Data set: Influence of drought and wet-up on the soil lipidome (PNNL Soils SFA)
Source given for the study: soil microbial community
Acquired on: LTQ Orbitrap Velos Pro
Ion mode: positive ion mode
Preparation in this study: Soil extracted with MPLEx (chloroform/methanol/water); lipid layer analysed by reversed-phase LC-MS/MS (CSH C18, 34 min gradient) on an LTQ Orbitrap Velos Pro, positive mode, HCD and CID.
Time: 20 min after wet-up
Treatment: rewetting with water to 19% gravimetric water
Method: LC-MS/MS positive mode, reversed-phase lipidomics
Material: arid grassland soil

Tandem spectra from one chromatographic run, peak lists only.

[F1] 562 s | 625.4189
347.0995	49
499.1530	46
501.1540	54
511.4189	41
512.3880	90
525.3917	38
526.3282	38
551.4199	35
555.2949	39
556.3752	38
557.3410	159
565.3831	43
566.4960	57
567.3755	411
569.1793	162
579.2485	42
581.4712	35
589.4301	122
593.4976	34
597.3683	87
607.3431	999
608.3295	66

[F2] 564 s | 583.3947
362.2908	49
363.2299	54
364.1880	62
379.2067	102
380.2019	139
431.3485	53
444.3629	77
459.3019	52
460.3198	67
481.3665	74
482.3723	151
498.4192	70
499.3447	107
500.3437	81
515.4027	154
516.3636	366
527.3956	49
528.3047	86
548.5399	82
565.4919	355
566.4519	999
567.3933	287

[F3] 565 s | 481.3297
273.1489	114
289.1299	76
291.1520	16
329.1906	13
341.2524	23
343.2326	15
345.2234	130
357.2167	219
393.2234	14
395.2779	22
397.2802	26
407.4000	13
411.2792	57
413.2202	999
423.3847	13
425.2851	42
435.2543	15
437.3143	19
445.3653	26
462.4056	26
463.3697	260
464.3373	13

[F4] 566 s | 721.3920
491.3617	22
513.2437	91
533.2595	21
563.3959	29
569.2867	78
581.2521	232
585.2571	197
590.5662	20
597.2866	170
608.5020	42
619.3636	503
635.3483	46
637.4375	113
651.2118	30
652.5043	102
653.3644	999
663.4521	53
665.2987	184
685.5469	53
702.5309	119
703.4830	526
704.5594	26

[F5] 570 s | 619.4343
289.1670	31
291.0784	45
343.1976	107
345.1743	29
347.1605	205
359.1776	21
409.2648	30
415.2552	187
425.2784	18
483.2866	35
493.3560	999
495.2836	937
533.4427	26
547.3047	21
549.3947	130
551.3319	738
561.4423	23
563.3221	326
575.4733	20
583.4648	35
601.3762	324
602.2909	35

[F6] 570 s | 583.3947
283.3060	62
361.2260	66
363.2594	81
375.2712	45
377.2673	57
378.2458	106
379.2412	302
443.3513	82
447.3362	81
459.3651	116
481.3972	178
497.3934	128
499.3884	120
513.4406	67
514.4268	147
515.3715	600
525.4282	48
527.3510	154
547.4572	108
564.4826	242
565.4545	999
566.4733	188

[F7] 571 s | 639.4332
492.4336	105
499.3754	60
513.3577	73
515.3117	44
551.3574	94
555.3613	83
563.4610	135
569.4012	71
570.4933	52
571.3940	322
579.4008	46
580.5092	79
581.4603	603
582.3525	42
583.3282	330
595.4858	45
603.4824	129
607.3267	58
611.4700	118
620.8078	210
621.5024	999
622.4229	68

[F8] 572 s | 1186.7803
394.2980	98
539.4088	47
555.3842	128
569.4171	51
648.5180	74
700.5527	59
714.6148	39
761.5211	142
775.6387	466
779.5980	43
793.5342	111
874.6405	80
898.7365	90
906.7316	371
920.6604	999
1005.7212	79
1019.7368	264
1041.6730	645
1059.6858	68
1087.7085	117
1158.8997	45
1168.8494	164

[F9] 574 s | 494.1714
109.1012	53
111.0830	25
126.8856	36
176.8812	34
195.1376	80
214.8441	32
240.2317	999
240.2659	52
258.2423	192
290.1451	45
383.2252	44
466.3876	200
489.1371	36

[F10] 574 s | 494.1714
240.2164	403
289.2223	26
338.3060	30
370.2178	31
384.3039	29
410.2494	39
424.3223	29
426.3482	155
431.4626	28
434.3899	65
438.2398	129
444.2926	26
448.4925	40
450.3872	43
458.4382	112
459.4871	76
462.3968	66
466.4046	250
475.3167	156
476.4056	999
477.2988	224
485.3291	41

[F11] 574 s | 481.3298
273.0955	118
289.1338	90
291.1826	20
341.3142	23
343.1577	20
345.1813	166
357.2003	175
389.3203	23
395.3189	19
397.2716	33
407.3354	55
411.2981	56
413.2766	999
419.3296	13
423.3491	15
425.2502	56
437.2811	17
445.3019	36
462.3413	28
463.3644	353
464.2975	17
481.3253	40

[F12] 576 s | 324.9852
95.1260	67
125.1094	52
163.1394	52
187.1160	72
199.2383	50
201.1208	59
211.1120	57
219.0594	54
243.2484	53
249.2807	60
254.2041	55
268.2076	62
269.2523	147
279.2994	129
283.2566	77
288.3124	68
289.2296	172
292.3626	77
296.2459	69
297.1849	147
306.2458	211
307.1624	999

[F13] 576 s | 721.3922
359.1743	23
427.3195	23
513.3118	85
563.4218	28
569.2923	79
581.2847	233
585.2838	153
597.2354	145
608.4534	45
618.7031	28
619.3820	445
635.3248	51
637.2624	174
651.4907	33
653.2697	999
654.1364	30
663.4649	86
665.3557	183
685.5157	88
702.5045	177
703.4458	751
704.3785	42

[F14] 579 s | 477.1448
95.0850	999
99.0450	347
107.0851	424
109.1005	770
121.1017	480
133.1012	947
135.1167	522
147.1153	593
149.1312	414
242.8082	347
260.2386	350
289.1393	749
337.1773	631
340.9929	485
355.8206	333
367.2248	681
393.2372	854
417.2478	522
421.2340	902
441.3625	527
459.2864	970
459.4257	567

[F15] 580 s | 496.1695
289.2559	29
292.3315	33
304.2432	36
371.2885	31
374.3082	43
386.2484	32
411.3537	28
412.4486	57
425.3032	26
427.1824	41
428.3474	68
436.2604	44
440.4905	71
447.0963	48
454.4426	43
460.4530	73
461.4521	30
468.3048	84
476.0582	30
478.3170	999
479.4088	248
486.3302	34

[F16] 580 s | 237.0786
161.1573	79
168.9804	56
195.2337	274
201.1992	304
205.1619	97
219.1278	999

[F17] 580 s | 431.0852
341.0418	149
342.0406	143
343.0143	999
358.9556	16
360.0285	12
360.9875	83
375.2856	10
395.3671	11
413.2849	69

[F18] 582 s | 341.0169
81.1055	17
102.0837	28
109.1243	21
220.9451	23
235.1193	17
257.0798	20
267.1790	105
268.1247	17
269.0174	37
271.0982	21
280.2524	42
285.1299	91
297.1490	28
298.2947	44
299.1717	21
308.1442	22
313.2731	25
322.2758	245
323.2303	241
324.9106	999
325.8531	89
327.0134	33

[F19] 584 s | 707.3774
499.1885	52
513.2419	31
549.3522	23
555.3374	35
563.3331	18
567.3058	85
571.2949	67
581.2454	80
583.2560	155
605.3455	461
619.3492	506
621.3525	43
623.2845	62
637.2766	38
639.2380	999
639.8538	26
649.4431	43
651.3086	279
671.5428	31
688.6192	73
689.4607	304
690.5123	19

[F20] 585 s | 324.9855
135.0894	79
149.0902	55
199.2028	87
213.1208	93
239.3013	59
241.2469	67
254.2163	538
255.2618	267
257.2884	87
265.1221	62
267.1812	139
269.2501	242
279.2851	56
281.2905	54
283.1979	145
288.2617	59
289.2421	320
296.3243	60
297.2965	156
306.2854	241
307.2674	999
308.3285	81

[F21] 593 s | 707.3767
499.1511	64
513.3106	34
549.3701	25
563.3176	26
565.5977	26
567.0997	140
571.3069	77
581.2768	91
583.2654	199
604.6942	26
605.4338	528
619.3649	457
621.3629	59
623.4072	82
637.5024	42
639.2706	999
640.0360	29
651.3224	322
671.3994	61
688.7153	117
689.4941	458
690.4458	34

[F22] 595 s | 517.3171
377.3292	44
393.1488	40
397.3287	44
415.3661	61
429.3289	56
431.3796	49
433.3181	35
447.2811	68
448.3677	52
449.2961	273
457.4213	59
459.4260	32
461.3931	115
471.4957	58
473.4220	70
475.3425	31
481.3310	109
485.4156	34
489.3919	80
498.5079	210
499.4058	999
500.4204	98

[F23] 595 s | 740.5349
95.0848	43
109.1010	34
123.1171	34
132.1022	61
135.1173	59
161.0593	69
188.1258	34
203.0338	293
204.0366	112
221.0440	58
299.8401	30
322.9812	27
327.0874	167
328.0891	65
347.1385	69
403.2026	999
427.4072	45
459.2655	243
474.3638	33
722.5619	52
722.6418	72
729.6964	34

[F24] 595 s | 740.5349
327.0713	18
403.1975	56
459.2275	999
459.9493	38
599.6277	16
672.4260	18
680.4562	11
684.3987	12
696.6778	10
703.5627	15
704.5934	37
705.5806	13
721.5602	68
722.5627	214
723.5367	43
740.5458	115

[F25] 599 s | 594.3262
151.0928	20
205.1017	15
215.9398	148
223.1414	132
343.3586	22
359.2946	17
361.2936	87
379.3196	85
384.1152	18
525.3155	32
526.4221	58
532.3625	41
548.4355	17
549.5240	16
550.4015	53
557.4026	15
558.4781	35
559.5245	15
566.4219	20
575.4474	176
576.3937	999
577.5250	74

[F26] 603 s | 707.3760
164.0615	85
567.2163	145
571.3898	75
581.3752	84
583.3256	133
594.4767	93
605.3416	327
619.3372	280
621.4009	71
623.4073	96
637.4416	61
638.5894	113
639.3779	852
649.5222	152
651.3483	211
661.6101	37
663.5556	38
670.6317	57
671.5763	105
688.6880	444
689.5044	999
690.4672	65

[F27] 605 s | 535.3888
145.0047	72
145.9889	54
176.9915	961
177.9823	687
179.0042	309
341.3067	72
343.2473	77
345.2791	35
399.3624	99
411.1523	114
433.3794	41
461.3894	36
465.3166	90
466.3921	48
467.3286	623
479.2562	118
489.3004	49
499.3449	101
507.4312	39
516.7612	183
517.3986	999
518.3464	58

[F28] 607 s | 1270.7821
679.5585	28
737.6184	20
738.4969	23
746.5262	89
893.5593	156
914.7289	20
974.9141	22
1032.1646	24
1040.7329	230
1045.7513	613
1139.7257	999
1140.5708	29
1182.7323	37
1201.9753	65
1216.8282	36
1224.9670	20
1227.0721	20
1234.8442	79
1238.9135	106
1252.3291	75
1253.0017	432
1253.7170	34

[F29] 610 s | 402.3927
95.0845	165
101.8878	162
109.1015	188
114.1472	177
188.1648	185
214.0410	180
275.1541	151
278.1467	258
283.2173	171
328.1943	176
339.9750	170
342.2382	372
346.2097	220
367.3208	155
384.2239	999
384.3075	147
384.3271	144

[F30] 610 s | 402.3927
181.1937	41
269.1780	50
276.3022	58
277.1684	78
278.1850	39
290.3440	64
300.3304	44
301.2144	47
319.0563	66
333.2666	75
334.2703	77
342.2594	77
344.2167	41
346.3142	83
347.2335	360
357.3091	57
361.3040	50
367.3501	81
374.3636	46
384.2916	999
385.2722	696
386.1890	100

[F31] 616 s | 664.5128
245.1013	113
246.1674	56
358.2112	65
359.3029	61
419.3599	48
420.2910	48
528.3631	35
532.3722	58
533.3677	137
549.8625	36
550.4857	276
551.4393	999
552.4528	82
596.3950	188
606.4013	48
607.4844	116
608.4149	610
628.5027	70
636.6108	51
645.7201	169
646.5467	723
647.4877	98

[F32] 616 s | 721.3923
513.2791	82
563.3098	32
569.3105	91
581.3011	217
585.3112	116
597.3664	139
619.3989	800
635.4412	66
637.4244	147
651.6345	39
653.3092	999
654.0507	34
663.5479	67
665.4202	254
675.5436	48
676.5629	41
684.5755	30
685.5262	103
689.5021	29
702.5935	263
703.5097	830
704.5784	32

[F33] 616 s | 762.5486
109.1009	16
115.0750	76
137.0958	17
139.0751	16
149.1321	15
151.1478	20
167.1063	110
167.1428	10
177.1271	26
195.1375	417
196.1408	10
219.1375	14
236.0911	14
237.1481	19
281.1741	286
340.2109	16
478.3889	29
482.3834	43
492.4040	18
526.4089	43
594.3625	29
762.5502	999

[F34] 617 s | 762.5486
167.0480	54
195.0466	217
281.0907	651
464.4743	31
478.4230	84
482.3940	999
483.2151	43
492.4343	107
508.4371	43
526.4305	155
594.4152	250
605.4925	64
649.5967	37
693.4375	31
694.4686	45
704.5098	37
718.5988	35
726.6027	76
727.5588	31
743.5973	131
744.5723	648
745.5671	52

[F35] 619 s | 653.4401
291.1323	153
293.0562	355
307.1349	142
349.1385	241
361.1571	159
363.1807	130
417.2772	165
427.2345	150
483.2638	364
497.2735	229
506.3184	120
513.2061	286
517.3439	135
529.3057	230
551.3371	999
565.3817	559
569.2827	448
585.2361	920
597.2537	496
625.3517	123
634.6876	146
635.4387	845

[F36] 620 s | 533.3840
117.0552	12
144.9409	80
176.9617	999
194.9845	24
283.2831	18
339.3468	18
393.2252	25
397.2188	18
407.1164	15
409.2158	47
447.4068	24
449.3730	15
463.2623	32
464.5037	20
465.3036	474
477.2936	44
487.2706	29
489.4729	12
497.3137	42
514.5991	60
515.3759	462
516.3117	26

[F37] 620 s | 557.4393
373.3342	10
391.4031	42
409.4062	209
427.3400	42
465.4473	777
466.1059	18
483.4427	445
501.2959	27
521.4810	24
539.4348	999
540.1962	39

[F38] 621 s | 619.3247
261.0736	37
277.1856	48
287.1019	41
289.1823	25
325.2209	27
329.1539	95
343.1915	999
397.1613	26
409.2211	140
427.2966	26
483.3935	37
493.3471	199
495.2964	186
533.3847	33
535.3429	30
549.4673	37
551.3261	326
561.3934	24
563.2749	530
583.3748	51
601.3517	478
602.2970	32

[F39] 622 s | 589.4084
144.9639	144
177.0074	999
251.0474	52
385.1502	14
395.3694	14
409.3657	33
515.3402	38
531.3793	14
533.5162	15
570.4696	33
571.4614	106

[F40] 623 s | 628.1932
222.9223	107
277.2901	34
355.0905	74
371.0468	334
389.1629	35
445.0013	83
474.4474	32
497.4543	36
543.4034	37
560.4391	37
568.4897	35
570.4238	54
572.3521	73
583.4342	165
584.4449	34
591.5523	45
592.4857	110
593.2023	114
600.4919	32
609.4639	425
610.4249	999
611.3195	141

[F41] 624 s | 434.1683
237.0095	284
383.8962	15
385.0779	999
415.2809	32
416.4404	132
417.1578	305

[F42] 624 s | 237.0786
83.0919	11
109.0664	43
111.0978	23
123.0648	64
126.9711	37
163.1349	106
167.1632	52
177.1526	19
180.9650	100
183.0620	40
195.2011	257
208.9979	71
219.1730	999

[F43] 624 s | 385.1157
133.0496	16
147.0654	41
149.0447	70
163.0602	999
181.0708	102
237.0788	47
281.0505	271
297.0456	38
299.0612	102
385.1194	20

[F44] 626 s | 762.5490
109.1007	12
115.0749	72
137.0958	15
139.0753	13
149.1319	11
151.1478	14
167.1062	105
167.1427	8
177.1270	21
184.0728	9
193.1585	9
195.1374	354
219.1375	13
237.1480	16
281.1739	256
340.2110	14
478.3880	31
482.3830	41
492.4040	16
526.4090	41
594.3616	29
762.5495	999

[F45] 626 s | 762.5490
167.0497	46
195.0854	245
281.1082	575
340.1931	27
464.4444	24
478.4894	79
482.4305	999
492.4869	79
508.4344	30
526.4115	126
576.4422	24
594.3942	202
595.4159	25
605.5340	69
694.5136	49
703.7315	25
704.5876	38
726.6292	50
727.5199	25
743.6091	77
744.6111	561
745.5443	68

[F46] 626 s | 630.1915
223.0080	38
225.0564	36
355.0196	28
357.1532	36
371.1114	112
372.1662	65
373.1406	176
447.2810	39
499.3071	29
506.3229	32
560.3563	28
562.3078	50
567.6664	37
570.4162	31
584.4175	54
585.4222	63
594.5407	100
595.3038	124
602.4236	68
611.5687	261
612.4963	999
613.4815	95

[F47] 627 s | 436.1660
140.9756	41
163.0599	129
165.0558	62
178.2132	46
187.2206	53
236.1603	48
237.0785	836
238.0791	316
239.0750	999
333.8336	48
387.1081	48
421.2383	41

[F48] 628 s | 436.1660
237.0561	89
238.0721	43
239.0275	124
385.3173	18
387.0587	999
387.8254	11
400.3902	17
417.3781	46
419.2277	230
420.1499	17

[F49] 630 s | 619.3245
261.0650	37
277.0307	45
287.1725	33
329.1378	96
343.1685	999
347.2307	43
409.2278	149
415.2769	33
427.1328	31
483.2645	36
493.3177	353
495.3114	354
533.4305	57
535.3473	46
549.4456	71
551.3459	430
561.4666	34
563.2642	630
583.3652	91
600.4416	29
601.5069	585
602.3917	28

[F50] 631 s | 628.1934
206.9869	42
223.1186	190
290.1811	31
297.1674	39
355.0860	134
371.0713	515
445.2057	188
479.4319	36
497.4995	35
530.7745	56
560.4567	77
565.5200	70
570.4678	70
572.3632	36
582.2401	63
583.5373	82
591.5988	35
592.6735	160
593.3999	183
609.4622	284
610.5093	999
611.5254	59

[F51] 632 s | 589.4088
144.9827	153
177.0121	999
177.8465	20
251.1056	60
395.3952	13
413.3911	14
515.4217	41
521.4680	13
531.3938	36
533.4752	15
545.4044	11
553.4752	19
570.5447	56
571.5021	198
572.4825	24

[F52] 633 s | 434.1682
163.0600	120
181.0695	14
237.0786	999
281.0494	13
330.7585	10
385.1101	22
416.2682	159
416.3936	19

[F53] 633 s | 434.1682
237.0374	267
311.0545	11
345.1429	11
385.0569	999
416.1639	227
417.0532	291

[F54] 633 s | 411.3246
95.0848	23
109.1007	35
123.1164	28
125.1319	23
135.1165	29
149.1321	20
163.1478	21
173.0957	208
175.1112	200
187.1114	29
189.0906	24
191.1062	999
201.1270	31
213.1269	76
215.1425	115
227.1427	22
231.1374	46
267.1737	36
269.1892	36
323.2363	79
393.3143	686
411.3270	628

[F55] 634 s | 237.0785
109.1010	132
121.0211	42
135.0349	44
147.0263	68
149.1642	68
153.0402	197
161.0128	34
165.0308	105
166.1718	30
169.0162	89
175.1762	62
181.0286	91
191.1314	57
193.1926	186
195.0531	132
201.2390	31
207.9416	33
219.0918	999

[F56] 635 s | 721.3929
513.2325	82
547.3395	23
563.3682	36
569.2615	84
581.2947	180
585.2571	98
597.2314	145
605.3476	32
619.3574	981
635.3513	160
637.3751	127
651.4083	38
653.2792	999
654.0769	49
663.4319	38
664.5229	23
665.3605	256
684.7119	26
685.5220	96
702.7672	224
703.5073	806
704.4175	26

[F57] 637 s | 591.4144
145.0282	57
146.0315	27
177.0542	999
178.0576	520
179.0596	107
195.0651	11
251.0906	12
252.0943	12
591.4147	381

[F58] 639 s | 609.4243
473.3570	22
483.4141	22
485.2401	39
496.4174	32
507.4304	24
523.4090	32
525.4343	29
539.4329	36
541.3391	140
549.3024	39
551.4149	135
553.3783	128
563.4283	39
564.4816	33
565.4394	28
567.5157	34
573.4583	129
577.4054	29
581.5076	42
590.7242	95
591.4586	999
592.5063	96

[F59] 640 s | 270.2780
116.0964	12
118.1212	22
139.9216	14
152.1979	16
170.1619	11
173.1491	18
173.9281	17
176.1669	14
181.0286	16
184.1316	29
186.1364	44
187.0800	19
188.1374	17
194.0520	11
197.1685	14
211.2677	18
214.0741	63
228.0897	999
234.1081	14
242.1598	68
252.1532	163
253.2495	60

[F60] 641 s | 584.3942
379.2186	38
380.2349	34
393.2643	50
411.1888	127
433.4040	33
443.3552	31
444.2698	28
460.3368	30
461.3123	42
479.3329	119
481.3089	36
482.3937	39
499.2192	999
500.0602	42
515.3466	56
516.3401	197
528.3563	35
548.3932	50
549.4561	42
565.4499	77
566.4974	419
567.3810	210

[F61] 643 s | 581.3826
95.0849	217
109.1009	219
133.1007	209
135.1164	385
221.0801	231
231.1738	240
275.1272	214
289.1425	332
307.1523	280
341.1735	217
343.1899	226
355.1895	217
359.1844	350
361.1989	284
377.1941	516
389.1948	275
457.2573	245
495.3097	205
509.3250	224
513.3214	267
563.3708	354
581.3870	999

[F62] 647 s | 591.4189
145.0280	69
146.0311	29
177.0540	999
178.0574	559
179.0594	135
195.0645	21
591.4146	200

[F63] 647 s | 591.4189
144.9984	178
145.9911	65
177.0341	999
178.0107	501
179.0446	99
251.0478	138
252.0626	103
253.1203	17
381.3479	12
395.3878	16
396.3930	40
411.4509	52
414.4056	20
429.4409	12
516.3994	41
517.4462	17
523.4208	13
535.3395	13
572.4775	50
573.4506	155
574.4677	31
